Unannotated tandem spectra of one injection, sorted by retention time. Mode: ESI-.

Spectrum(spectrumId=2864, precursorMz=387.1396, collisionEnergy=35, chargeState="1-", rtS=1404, mass=[339.3003, 340.3778, 341.1735], i=[5, 23, 100])

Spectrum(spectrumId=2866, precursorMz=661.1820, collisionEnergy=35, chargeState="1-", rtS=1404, mass=[279.1605, 317.1999, 357.2376, 403.1703, 410.6597, 411.3986, 463.5527, 471.2786, 481.3438, 495.2058, 507.3104, 513.2808, 529.4492, 535.2145, 541.1295, 543.5046, 553.2357, 555.0378, 567.2900, 585.3062, 587.3401, 601.3420, 611.3296, 619.3525, 629.3614, 630.3688, 643.2009, 644.0115], i=[2, 3, 2, 3, 4, 7, 5, 71, 4, 8, 2, 23, 3, 2, 2, 5, 4, 2, 16, 45, 3, 12, 3, 9, 100, 3, 48, 2])

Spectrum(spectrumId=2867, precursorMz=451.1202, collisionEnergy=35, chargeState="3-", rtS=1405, mass=[295.4589, 363.2592, 405.1591], i=[3, 2, 100])

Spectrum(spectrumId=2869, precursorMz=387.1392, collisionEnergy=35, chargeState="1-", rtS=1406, mass=[339.2392, 340.1905, 341.1413], i=[4, 17, 100])

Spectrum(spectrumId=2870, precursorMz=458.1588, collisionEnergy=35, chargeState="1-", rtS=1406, mass=[258.1744, 280.9594, 312.2791, 326.3058, 327.1021, 332.0626, 333.3996, 337.2834, 339.2620, 344.1772, 355.2512, 362.2860, 369.0178, 374.0692, 393.1608, 395.0445, 396.3745, 410.0139, 412.2727, 424.0630, 425.4012, 438.1645, 441.5309], i=[13, 100, 11, 14, 82, 16, 17, 11, 22, 83, 26, 15, 22, 35, 13, 12, 10, 17, 57, 14, 17, 21, 22])

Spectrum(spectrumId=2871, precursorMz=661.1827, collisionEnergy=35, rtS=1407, mass=[317.0277, 321.1693, 349.3911, 379.3284, 407.2866, 411.3776, 429.3683, 435.3239, 453.3245, 454.2199, 471.3474, 495.3909, 505.3469, 513.2479, 517.2198, 525.4268, 530.4120, 535.2454, 549.4294, 551.5623, 585.3671, 587.2497, 601.3818, 614.9262, 619.2072, 620.4053, 624.5845, 629.2917, 643.3144], i=[7, 2, 2, 5, 4, 3, 3, 2, 19, 3, 85, 2, 2, 47, 2, 10, 5, 3, 10, 4, 39, 4, 18, 5, 15, 3, 5, 100, 41])

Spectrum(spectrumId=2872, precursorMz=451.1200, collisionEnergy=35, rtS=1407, mass=[245.2992, 295.1933, 306.9982, 319.8688, 363.2060, 367.4265, 379.1559, 405.3065, 407.1991, 432.8297], i=[2, 6, 2, 2, 13, 5, 3, 100, 5, 3])

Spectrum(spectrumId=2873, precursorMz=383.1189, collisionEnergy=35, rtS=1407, mass=[113.0466, 133.9784, 161.0301, 323.1384, 337.1359, 341.1280, 365.2743], i=[2, 4, 2, 29, 6, 100, 4])

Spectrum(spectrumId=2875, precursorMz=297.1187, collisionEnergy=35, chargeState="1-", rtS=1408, mass=[251.1030], i=[100])

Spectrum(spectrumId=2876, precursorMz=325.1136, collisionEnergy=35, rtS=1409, mass=[98.9330, 125.0176, 160.9323, 163.0083, 181.0239, 223.0016, 233.1079, 262.9282, 279.0592, 281.0112, 307.2136], i=[2, 6, 5, 21, 100, 29, 3, 3, 3, 4, 3])

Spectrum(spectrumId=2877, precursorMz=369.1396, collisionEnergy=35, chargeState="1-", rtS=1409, mass=[112.9492, 143.0827, 159.0471, 161.0043, 179.0767, 207.0469, 237.2446, 276.9053, 279.0446, 323.1781, 325.0847, 351.0518], i=[5, 3, 3, 27, 3, 100, 4, 3, 3, 20, 4, 2])

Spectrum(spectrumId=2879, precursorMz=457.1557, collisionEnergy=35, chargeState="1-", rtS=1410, mass=[169.1680, 173.1576, 190.9904, 216.9616, 238.1839, 240.9793, 258.0381, 279.0509, 282.2028, 286.0585, 293.3419, 308.2447, 311.9561, 314.3141, 326.6700, 329.0594, 338.2206, 339.2034, 348.1207, 352.1841, 353.4274, 390.3222, 412.2323, 413.4301, 414.1615, 415.1062, 425.1927, 440.1259], i=[9, 12, 11, 64, 5, 26, 16, 7, 6, 21, 59, 34, 19, 4, 16, 21, 23, 43, 10, 23, 25, 24, 100, 18, 41, 6, 6, 61])

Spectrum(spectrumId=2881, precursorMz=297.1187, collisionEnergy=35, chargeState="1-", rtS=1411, mass=[251.0946], i=[100])

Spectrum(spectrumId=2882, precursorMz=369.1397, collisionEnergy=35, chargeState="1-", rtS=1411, mass=[112.9666, 142.9695, 158.9561, 160.9874, 179.0548, 207.0433, 276.9457, 323.0900], i=[9, 6, 5, 29, 2, 100, 2, 5])

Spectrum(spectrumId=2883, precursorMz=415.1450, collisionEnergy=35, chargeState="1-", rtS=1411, mass=[306.0654, 340.2817, 369.2805, 370.2172, 372.1214, 397.8876], i=[2, 2, 21, 100, 3, 4])

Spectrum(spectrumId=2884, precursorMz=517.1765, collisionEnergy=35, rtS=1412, mass=[184.2308, 331.7255, 369.2919, 384.2881, 399.9490, 451.4029, 459.9743, 472.9604, 498.9206], i=[24, 19, 95, 11, 63, 32, 17, 58, 100])

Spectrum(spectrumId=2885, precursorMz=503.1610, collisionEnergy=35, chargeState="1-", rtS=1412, mass=[188.9171, 208.2079, 253.0784, 339.9865, 341.2168, 369.3337, 371.8048, 373.2348, 382.2645, 385.0505, 388.4479, 399.0527, 415.1963, 426.9287, 441.3366, 444.8026, 456.8276, 457.4309, 459.1742, 467.4631, 483.5432, 484.3131, 485.0345], i=[9, 20, 41, 12, 62, 63, 56, 18, 17, 53, 30, 27, 18, 7, 44, 13, 100, 90, 45, 8, 70, 94, 45])

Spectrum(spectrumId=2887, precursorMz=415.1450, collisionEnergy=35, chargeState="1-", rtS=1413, mass=[369.1875], i=[100])

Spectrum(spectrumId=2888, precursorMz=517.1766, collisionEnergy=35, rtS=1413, mass=[244.0556, 249.1177, 275.8280, 339.1661, 341.2759, 355.0284, 369.3710, 409.3402, 417.4842, 425.0404, 427.2372, 453.1741, 471.4799, 473.1445, 481.3713, 497.3409, 499.0257], i=[19, 14, 26, 22, 79, 64, 92, 7, 14, 8, 33, 16, 72, 26, 25, 98, 100])

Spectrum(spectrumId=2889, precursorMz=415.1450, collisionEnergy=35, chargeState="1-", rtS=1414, mass=[258.3026, 369.1591, 370.3058, 372.1084, 398.2466], i=[3, 9, 100, 5, 4])

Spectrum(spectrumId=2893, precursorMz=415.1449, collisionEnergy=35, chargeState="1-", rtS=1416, mass=[369.2023], i=[100])

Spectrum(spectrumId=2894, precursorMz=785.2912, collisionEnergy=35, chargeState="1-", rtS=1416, mass=[309.9259, 416.4288, 477.4159, 514.6115, 555.0422, 562.3779, 634.6923, 713.5195, 741.4080, 765.3369], i=[100, 48, 19, 11, 33, 32, 8, 23, 38, 25])

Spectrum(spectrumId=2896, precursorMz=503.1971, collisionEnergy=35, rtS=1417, mass=[162.9854, 223.8271, 300.1198, 317.6803, 341.3253, 347.0394, 369.2794, 382.9712, 388.3361, 413.3748, 439.1725, 440.1513, 457.1487, 458.6828, 483.4185, 484.3751, 485.2642], i=[13, 9, 26, 85, 2, 20, 40, 7, 15, 7, 5, 6, 100, 15, 10, 63, 83])

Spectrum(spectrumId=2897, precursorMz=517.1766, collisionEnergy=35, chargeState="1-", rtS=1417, mass=[234.8778, 271.8604, 298.2161, 306.1082, 318.2318, 369.8798, 376.4040, 385.0393, 392.1602, 440.2974, 482.2143, 488.3639, 497.8643, 500.5710, 509.0893], i=[21, 9, 12, 19, 51, 16, 43, 21, 42, 40, 45, 19, 100, 20, 59])

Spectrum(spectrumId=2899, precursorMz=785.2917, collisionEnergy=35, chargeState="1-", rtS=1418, mass=[332.0674, 383.9227, 415.1721, 541.5588, 602.2076, 605.1622, 623.2966, 755.0749, 763.4742, 764.4767, 765.2379, 768.2491], i=[64, 40, 49, 93, 66, 79, 100, 73, 93, 79, 22, 80])

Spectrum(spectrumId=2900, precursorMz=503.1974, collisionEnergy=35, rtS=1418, mass=[170.9570, 178.8188, 199.0253, 278.0263, 341.2389, 369.4442, 384.2856, 405.1632, 411.1847, 421.0196, 439.0432, 443.1687, 449.1566, 457.2250, 459.0125, 475.0906, 483.3056, 484.2237, 485.2616], i=[3, 4, 4, 4, 45, 15, 3, 4, 7, 19, 6, 2, 8, 27, 13, 3, 19, 19, 100])

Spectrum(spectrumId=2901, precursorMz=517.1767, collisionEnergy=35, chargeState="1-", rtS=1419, mass=[146.9488, 176.8875, 208.1557, 250.1375, 298.2986, 304.1790, 306.3118, 307.0873, 310.1147, 322.3538, 370.4225, 436.2462, 472.0107, 474.6785, 484.1337, 499.7023, 500.3825], i=[70, 29, 35, 22, 18, 18, 33, 10, 69, 100, 25, 13, 13, 16, 19, 19, 58])

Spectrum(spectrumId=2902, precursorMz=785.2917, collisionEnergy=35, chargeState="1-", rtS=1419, mass=[415.2738, 435.1035, 479.0370, 482.3488, 537.4225, 557.8369, 578.4408, 708.4866, 721.3582, 741.9402, 768.0702], i=[19, 14, 45, 15, 29, 22, 100, 19, 28, 20, 37])

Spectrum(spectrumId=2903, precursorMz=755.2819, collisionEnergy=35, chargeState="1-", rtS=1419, mass=[385.0118, 532.8252, 657.0068, 695.5282, 696.1428, 711.6691, 734.4261, 735.0894, 737.3610], i=[29, 26, 16, 88, 60, 26, 66, 52, 100])

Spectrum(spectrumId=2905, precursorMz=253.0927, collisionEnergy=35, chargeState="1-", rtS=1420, mass=[137.1112, 207.1010, 208.9361], i=[3, 100, 10])

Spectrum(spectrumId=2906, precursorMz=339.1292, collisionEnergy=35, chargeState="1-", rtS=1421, mass=[161.0141, 207.0646, 293.2280], i=[7, 100, 5])

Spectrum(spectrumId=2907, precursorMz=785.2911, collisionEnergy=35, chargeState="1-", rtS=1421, mass=[469.0849, 586.1442, 652.2089, 654.2623, 766.1733, 768.5080], i=[31, 100, 13, 47, 22, 49])

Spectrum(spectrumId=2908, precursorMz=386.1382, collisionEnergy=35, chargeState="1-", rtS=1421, mass=[339.1589, 340.1944, 367.9932], i=[13, 100, 2])

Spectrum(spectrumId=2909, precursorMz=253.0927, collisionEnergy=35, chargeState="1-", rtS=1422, mass=[148.0452, 208.2966, 210.0185, 214.1524, 236.3171], i=[25, 100, 72, 73, 34])

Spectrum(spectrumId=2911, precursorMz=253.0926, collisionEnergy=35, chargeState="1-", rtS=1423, mass=[161.1451, 207.1140], i=[4, 100])

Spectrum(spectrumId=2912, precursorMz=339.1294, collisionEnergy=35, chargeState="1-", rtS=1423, mass=[161.0305, 207.0652, 233.1169, 293.0922], i=[7, 100, 2, 4])

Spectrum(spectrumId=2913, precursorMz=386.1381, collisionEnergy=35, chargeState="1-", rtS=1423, mass=[339.1436, 340.2684, 341.9322], i=[12, 100, 3])

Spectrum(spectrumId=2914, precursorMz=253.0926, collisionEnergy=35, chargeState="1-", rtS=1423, mass=[160.9859, 180.0982, 182.0487, 190.8510, 207.1851, 209.2224, 210.0662, 212.1940, 236.0237], i=[37, 48, 25, 28, 38, 100, 45, 15, 38])

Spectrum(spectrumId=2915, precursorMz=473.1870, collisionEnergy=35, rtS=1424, mass=[133.0634, 237.2999, 259.2192, 277.0506, 280.9464, 288.2289, 296.2010, 306.3231, 307.1140, 310.1553, 340.2149, 341.2724, 344.4118, 369.2216, 375.2799, 383.0694, 386.1285, 392.0814, 409.2437, 413.0536, 427.2531, 429.3523, 431.2158, 441.1734, 454.4330, 455.3420], i=[17, 3, 5, 23, 3, 6, 8, 3, 17, 23, 27, 6, 15, 16, 7, 4, 7, 10, 21, 5, 100, 2, 11, 10, 17, 6])

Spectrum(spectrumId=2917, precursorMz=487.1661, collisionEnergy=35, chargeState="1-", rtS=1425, mass=[146.9203, 167.1226, 175.1657, 210.1590, 242.9440, 250.3163, 251.2979, 253.9153, 263.3007, 287.1434, 295.1451, 303.2601, 307.0132, 308.1575, 325.1645, 330.0599, 339.0356, 343.3641, 353.2308, 366.7615, 369.1563, 370.3013, 371.1354, 389.1351, 403.3647, 415.2364, 425.3707, 439.2704, 440.3434, 441.2097, 443.2643, 450.1247, 469.1299], i=[6, 13, 8, 25, 7, 19, 7, 16, 8, 7, 23, 10, 45, 13, 25, 9, 66, 72, 23, 6, 100, 41, 19, 17, 29, 9, 16, 10, 86, 91, 13, 10, 68])

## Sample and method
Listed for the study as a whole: Petroselinum crispum, blank sample
Instrument: LTQ-FT (Thermo Fisher Scientific)
Sample: cultivar: Paramount; treatment: cultivation shelf grown; tissue: shoot; organism: Petroselinum crispum
Dataset: LC-MS analysis of parsley
